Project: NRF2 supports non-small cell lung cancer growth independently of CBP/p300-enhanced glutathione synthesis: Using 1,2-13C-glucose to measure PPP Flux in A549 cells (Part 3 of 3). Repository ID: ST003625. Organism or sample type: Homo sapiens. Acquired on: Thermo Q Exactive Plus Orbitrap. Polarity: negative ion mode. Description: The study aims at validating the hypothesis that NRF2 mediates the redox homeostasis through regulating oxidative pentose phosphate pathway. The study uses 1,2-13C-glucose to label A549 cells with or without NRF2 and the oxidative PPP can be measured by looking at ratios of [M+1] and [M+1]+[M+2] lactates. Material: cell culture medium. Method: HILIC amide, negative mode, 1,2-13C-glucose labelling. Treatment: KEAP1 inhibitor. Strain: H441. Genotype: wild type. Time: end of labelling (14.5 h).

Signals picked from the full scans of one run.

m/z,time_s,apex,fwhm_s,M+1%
120.522,311,8.6e4,3,-
248.845,311,8.0e4,3,-
123.901,312,8.0e5,6,-
279.000,312,9.7e4,14,-
155.063,313,8.7e4,5,-
116.933,314,5.3e5,5,-
249.100,314,8.1e4,5,-
355.978,314,2.2e5,53,-
248.986,314,1.1e5,15,-
362.399,314,8.3e4,3,-
371.393,314,8.2e4,1,-
129.018,315,1.4e5,40,-
250.361,315,1.1e5,3,-
228.370,316,8.8e4,1,-
60.001,316,1.6e5,4,-
220.971,316,1.8e5,38,-
303.013,316,1.2e5,41,-
154.938,316,8.1e4,14,-
248.847,316,7.6e4,10,-
61.019,317,1.8e5,2,-
117.927,318,8.9e5,4,-
115.039,318,5.3e5,74,-
125.899,318,3.3e5,5,-
248.963,318,7.7e4,8,-
483.589,318,8.7e4,4,-
60.031,318,1.7e5,3,-
155.064,318,8.5e4,3,-
222.968,318,8.0e4,17,-
116.933,318,5.2e5,3,-
248.987,318,1.1e5,15,-
117.927,319,8.8e5,1,-
60.019,319,2.4e5,3,-
391.908,319,2.2e5,57,-
311.169,319,1.6e5,63,-
161.913,319,1.0e5,2,-
239.201,319,7.7e4,24,-
112.954,320,4.1e5,58,-
252.978,321,9.8e4,23,-
154.939,321,7.7e4,5,-
125.899,321,2.9e5,3,-
116.933,321,5.0e5,5,-
325.967,322,1.1e5,31,-
217.011,323,1.5e5,31,-
155.063,323,8.9e4,10,-
249.100,323,7.5e4,13,-
114.935,323,1.1e6,175,-
278.000,323,1.0e6,77,-
389.063,323,1.0e5,4,-
125.899,323,2.8e5,2,-
76.969,323,1.1e5,40,-
248.960,323,1.1e5,9,-
105.954,323,7.7e4,34,-
132.867,324,1.2e5,63,-
135.944,324,4.9e5,27,-
117.927,324,8.7e5,6,-
123.901,324,8.0e5,9,-
116.933,324,5.4e5,1,-
237.950,324,2.2e5,50,-
169.877,324,2.1e5,47,-
328.070,324,1.3e5,17,-
137.026,324,8.0e4,11,-
137.939,325,2.1e5,58,-
483.839,325,8.5e4,2,-
120.021,325,1.5e5,3,-
250.981,325,2.4e5,50,-
313.931,326,1.2e6,74,-
125.899,326,3.1e5,2,-
141.010,326,7.3e4,34,-
116.933,326,4.7e5,1,-
282.545,327,1.5e5,2,-
125.899,327,2.6e5,3,-
120.021,327,1.3e5,4,-
116.933,328,4.8e5,3,-
248.960,329,8.5e4,4,-
117.927,330,8.3e5,3,-
154.938,330,8.8e4,10,-
125.899,331,2.8e5,3,-
120.021,331,1.7e5,2,-
116.933,331,4.8e5,2,-
117.927,332,7.3e5,2,-
125.899,333,2.9e5,2,-
282.795,333,7.4e4,13,-
248.986,333,9.4e4,8,-
85.003,333,7.5e4,6,-
62.984,333,1.2e5,57,-
117.927,334,7.6e5,16,-
123.901,334,7.6e5,5,-
116.933,334,4.7e5,2,-
248.987,335,9.1e4,18,-
388.562,335,8.4e4,4,-
116.933,335,4.6e5,1,-
135.944,335,3.9e5,1,-
511.425,335,1.5e5,1,-
155.004,335,2.2e5,1,-
125.899,336,3.0e5,4,-
120.021,337,1.2e5,7,-
116.933,337,5.2e5,4,-
279.997,337,8.9e4,10,-
155.063,337,8.8e4,9,-
248.960,338,7.8e4,17,-
123.901,338,7.2e5,2,-
125.899,338,2.3e5,1,-
125.899,340,2.9e5,3,-
383.066,341,1.4e5,6,-
123.901,341,8.1e5,3,-
116.933,342,5.1e5,6,-
125.899,342,2.7e5,1,-
217.106,343,7.2e4,5,-
155.063,343,8.6e4,6,-
125.899,344,2.5e5,2,-
354.086,345,1.1e5,15,-
327.086,345,1.6e5,17,-
61.971,345,2.2e5,5,-
369.097,346,1.3e5,55,-
456.995,346,1.0e5,39,-
76.969,346,9.2e4,19,-
155.007,347,1.1e5,26,-
123.901,348,8.4e5,7,-
65.013,349,1.1e6,2,-
60.001,350,1.5e5,2,-
94.979,350,1.1e6,2,-
65.013,350,1.0e6,11,-
398.124,350,3.8e5,58,-
425.123,350,2.5e5,65,-
327.003,350,8.8e4,8,-
123.901,351,9.0e5,9,-
155.005,351,1.7e5,2,-
496.161,351,7.5e4,32,-
267.054,351,9.9e4,20,-
469.161,352,1.1e5,10,-
224.989,352,3.1e5,12,-
309.101,352,8.2e4,4,-
226.985,352,7.3e4,6,-
125.899,353,4.0e5,13,-
116.933,353,4.1e5,2,-
186.076,353,1.1e5,16,-
61.019,354,1.6e5,2,-
155.063,354,8.7e4,6,-
159.938,354,7.7e4,11,-
127.896,355,1.5e5,90,-
94.979,356,1.1e6,6,-
154.938,356,8.9e4,3,-
248.987,356,8.1e4,12,-
61.019,356,1.4e5,2,-
116.933,357,4.7e5,2,-
173.104,357,1.7e5,16,-
137.026,357,8.4e4,15,-
217.106,357,7.7e4,6,-
116.933,358,4.8e5,5,-
155.063,358,8.9e4,6,-
216.992,358,7.4e4,28,-
125.899,358,2.7e5,5,-
279.000,359,9.7e4,5,-
328.046,359,9.0e4,30,-
154.995,359,7.6e4,8,-
216.999,359,1.7e5,2,-
154.994,359,1.1e5,24,-
218.999,359,1.0e5,21,-
282.545,360,1.2e5,4,-
62.003,360,2.6e5,6,-
61.972,360,1.5e5,2,-
155.946,362,1.3e5,20,-
123.901,362,6.7e5,3,-
95.951,362,4.1e5,34,-
117.927,362,7.8e5,4,-
116.933,363,5.1e5,4,-
125.899,363,2.2e5,2,-
76.969,363,1.1e5,8,-
94.979,363,1.1e6,2,-
243.033,363,1.7e5,7,-
511.090,364,9.5e4,3,-
383.568,364,9.1e4,5,-
125.899,365,2.3e5,1,-
383.317,365,1.2e5,7,-
120.020,366,1.0e5,2,-
94.979,366,1.1e6,7,-
123.901,366,6.7e5,3,-
125.899,366,2.5e5,4,-
384.390,366,9.9e4,3,-
511.425,366,9.5e4,4,-
60.017,366,9.2e4,4,-
117.927,366,8.0e5,6,-
116.933,366,4.8e5,5,-
377.062,367,2.4e5,12,-
365.054,367,2.1e5,25,-
155.063,367,9.1e4,4,-
112.954,367,3.5e5,40,-
136.990,368,4.4e5,67,-
154.995,368,7.9e4,6,-
123.901,369,6.8e5,18,-
377.396,369,1.7e5,5,-
125.899,370,2.1e5,2,-
217.013,370,9.3e4,3,-
374.992,371,3.1e5,115,-
120.021,371,1.3e5,5,-
116.933,372,4.6e5,4,-
61.019,372,1.8e5,1,-
76.968,372,9.0e4,3,-
365.556,372,9.7e4,16,-
216.992,372,7.4e4,12,-
60.019,372,2.2e5,3,-
76.969,373,1.0e5,1,-
115.039,374,4.7e5,1,-
125.899,374,2.3e5,4,-
155.063,374,8.6e4,4,-
117.927,374,8.1e5,2,-
142.016,375,1.3e5,6,-
125.899,376,2.1e5,2,-
137.026,376,8.1e4,10,-
117.927,377,8.5e5,3,-
116.933,377,4.8e5,3,-
60.019,377,2.5e5,2,-
76.969,377,9.7e4,6,-
125.899,377,2.3e5,5,-
155.063,378,9.4e4,6,-
61.019,379,1.5e5,2,-
94.979,380,1.1e6,11,6
383.066,381,1.6e5,3,-
117.927,381,8.3e5,6,-
116.933,381,4.5e5,3,-
169.086,381,7.6e4,6,-
164.011,382,3.1e5,35,-
96.968,382,1.5e6,3,-
125.899,382,2.0e5,1,-
76.969,382,1.2e5,9,-
154.938,382,1.0e5,7,-
364.562,382,7.4e4,12,-
116.933,383,4.4e5,11,-
155.064,383,7.8e4,2,-
96.968,384,1.4e6,1,-
60.019,384,2.2e5,4,-
61.020,385,1.3e5,3,-
60.031,385,1.4e5,2,-
155.064,385,9.5e4,2,-
137.026,385,7.6e4,4,-
94.979,386,1.1e6,2,-
96.968,387,1.5e6,4,-
94.979,387,1.2e6,4,-
125.899,387,2.4e5,5,-
117.927,388,8.6e5,2,-
155.063,388,9.8e4,4,-
123.901,388,6.0e5,41,-
384.724,388,7.5e4,4,-
125.899,389,1.9e5,3,-
511.425,389,7.3e4,2,-
172.949,389,7.2e4,3,-
120.021,390,1.1e5,2,-
125.899,390,2.1e5,2,-
117.927,391,9.1e5,3,-
136.990,392,4.7e5,14,-
137.026,392,9.0e4,8,-
377.731,392,7.7e4,3,-
96.968,393,1.5e6,7,-
125.899,393,1.8e5,1,-
155.063,393,9.8e4,6,-
164.512,393,7.5e4,5,-
94.979,394,1.2e6,4,-
76.969,394,1.0e5,4,-
169.876,394,1.1e5,13,-
125.899,394,1.8e5,3,-
383.567,394,7.9e4,2,-
117.927,395,9.0e5,4,-
94.979,395,1.1e6,2,-
175.060,395,7.9e4,8,-
96.968,396,1.3e6,2,-
154.938,396,9.4e4,6,-
287.911,396,8.7e4,5,-
116.933,397,3.9e5,4,-
117.927,397,9.3e5,4,-
125.899,397,1.9e5,2,-
243.033,397,1.2e5,3,52
137.026,398,9.3e4,5,-
252.924,398,7.7e4,6,-
94.979,398,1.2e6,3,-
116.933,399,3.7e5,2,-
125.899,399,1.9e5,2,-
76.969,399,1.2e5,6,-
155.063,399,9.6e4,5,-
116.968,399,7.2e4,5,-
94.979,400,1.2e6,6,-
125.899,400,1.8e5,2,-
136.990,401,4.7e5,15,-
76.969,401,1.2e5,5,-
137.026,401,8.7e4,10,-
116.933,402,4.2e5,3,-
117.927,402,8.7e5,3,-
125.899,402,1.8e5,3,-
383.317,403,1.3e5,2,-
154.938,403,1.1e5,5,-
117.928,403,9.2e5,2,-
143.990,403,8.5e4,4,-
154.940,405,7.7e4,2,-
155.063,406,9.6e4,4,-
125.899,406,1.8e5,3,-
76.969,406,1.1e5,4,-
172.949,406,7.6e4,5,-
125.899,408,2.0e5,2,-
94.979,408,1.2e6,4,-
117.927,408,9.2e5,4,-
154.938,408,1.0e5,4,-
94.979,409,1.2e6,2,-
155.064,409,9.8e4,3,-
125.899,410,1.8e5,6,-
116.933,411,3.9e5,6,-
76.968,411,1.2e5,2,-
154.940,411,9.4e4,3,-
234.983,411,7.4e4,10,-
76.969,412,1.4e5,2,-
116.930,412,1.6e5,1,-
155.063,412,1.0e5,4,-
116.968,412,7.3e4,8,-
96.968,413,1.0e6,2,-
173.031,413,7.6e4,4,-
116.933,414,3.9e5,6,-
142.019,414,3.1e5,10,-
137.026,414,8.5e4,9,-
172.884,415,8.3e4,6,-
125.899,415,1.5e5,5,-
154.938,415,1.1e5,6,-
172.949,415,7.6e4,4,-
76.969,415,1.4e5,7,-
169.876,416,8.6e4,17,-
217.011,417,1.5e5,11,-
120.021,417,9.5e4,2,-
96.968,417,1.0e6,8,-
117.927,417,1.0e6,3,-
94.979,418,1.4e6,13,-
384.389,418,8.7e4,3,63
142.019,418,2.6e5,2,-
155.005,418,2.1e5,2,-
155.008,418,1.1e5,1,-
172.949,419,7.2e4,2,-
155.063,419,1.0e5,4,-
173.031,419,7.6e4,4,-
115.039,419,5.1e5,65,-
172.949,419,7.7e4,8,-
125.899,420,1.9e5,9,-
117.927,421,9.7e5,1,-
116.933,421,3.8e5,4,-
142.019,421,2.9e5,3,-
172.883,421,7.7e4,7,-
137.026,423,8.9e4,6,-
116.933,423,3.8e5,3,-
154.938,423,1.1e5,7,-
96.968,424,9.8e5,3,-
383.066,424,8.4e4,6,-
117.927,425,9.0e5,1,-
94.979,425,1.3e6,1,-
116.933,425,4.4e5,7,-
117.927,426,1.1e6,1,-
155.063,426,1.1e5,7,-
142.019,426,2.8e5,4,-
116.968,426,7.3e4,7,-
125.899,427,1.7e5,4,-
377.062,427,1.4e5,3,-
169.876,427,8.9e4,7,-
96.968,427,8.9e5,5,-
142.019,428,3.0e5,1,-
154.946,428,1.4e6,81,-
217.011,428,1.3e5,1,-
173.030,428,7.5e4,7,-
383.066,429,7.8e4,3,-
383.317,429,9.6e4,4,-
116.923,429,7.2e4,4,-
135.944,430,8.2e5,84,-
125.899,430,1.7e5,6,-
172.949,430,9.1e4,6,-
94.979,430,1.3e6,3,-
117.927,430,1.0e6,2,-
142.019,430,3.1e5,29,-
140.985,430,2.2e5,118,-
155.007,431,1.3e5,28,-
172.884,431,7.2e4,5,-
117.927,432,1.0e6,2,-
125.899,432,2.0e5,6,-
116.933,432,4.4e5,5,-
154.940,432,8.7e4,2,-
117.927,433,1.1e6,6,-
155.063,433,1.1e5,4,-
116.968,433,7.6e4,4,-
172.949,433,7.4e4,2,-
173.031,433,7.2e4,4,-
94.979,433,1.3e6,4,-
96.968,434,8.1e5,8,-
61.971,435,2.5e5,3,-
155.063,436,1.0e5,4,-
173.031,437,7.3e4,3,-
94.979,438,1.3e6,3,-
172.883,438,7.4e4,7,-
94.979,439,1.3e6,6,-
125.899,439,1.8e5,5,-
91.029,439,1.1e5,1,-
117.927,439,1.0e6,1,-
172.949,439,8.0e4,3,-
96.968,440,8.1e5,14,-
155.063,440,1.1e5,4,-
116.968,440,7.8e4,5,-
173.031,440,7.6e4,4,-
117.927,441,1.0e6,3,-
172.950,441,8.5e4,12,-
